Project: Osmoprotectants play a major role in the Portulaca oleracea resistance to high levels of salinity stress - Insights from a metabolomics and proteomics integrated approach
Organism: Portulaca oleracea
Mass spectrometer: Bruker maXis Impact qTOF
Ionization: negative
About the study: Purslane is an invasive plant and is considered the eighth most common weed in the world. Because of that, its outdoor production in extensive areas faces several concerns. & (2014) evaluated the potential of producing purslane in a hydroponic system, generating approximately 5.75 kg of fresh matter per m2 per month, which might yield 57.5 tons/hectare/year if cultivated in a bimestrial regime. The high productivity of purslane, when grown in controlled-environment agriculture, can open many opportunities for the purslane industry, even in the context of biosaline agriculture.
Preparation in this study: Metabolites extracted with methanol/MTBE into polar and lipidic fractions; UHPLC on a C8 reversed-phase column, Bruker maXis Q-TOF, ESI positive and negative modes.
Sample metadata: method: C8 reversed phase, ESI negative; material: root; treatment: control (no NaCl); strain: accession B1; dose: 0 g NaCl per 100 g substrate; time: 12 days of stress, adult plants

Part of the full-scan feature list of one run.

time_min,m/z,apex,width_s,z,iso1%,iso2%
5.25,629.4,1.0e3,8,-,-,-
5.27,472.4,1.4e3,11,-,-,-
5.30,515.4,4.2e3,12,1,35,-
5.31,471.4,4.7e3,11,-,-,-
6.66,657.4,1.7e3,12,-,-,-
6.68,543.4,5.3e3,13,1,44,-
6.68,499.4,1.8e3,13,-,-,-
8.26,572.5,2.2e3,13,-,-,-
8.27,685.5,1.9e3,12,-,-,-
8.28,571.5,5.7e3,15,-,-,-
8.37,527.4,1.1e3,2,-,-,-
10.07,599.5,3.4e3,16,1,38,-
10.10,713.5,1.3e3,11,-,-,-
10.31,384.9,8.0e2,4,-,-,-
16.82,384.9,9.5e2,3,-,-,-
18.16,384.9,9.4e2,7,-,-,-
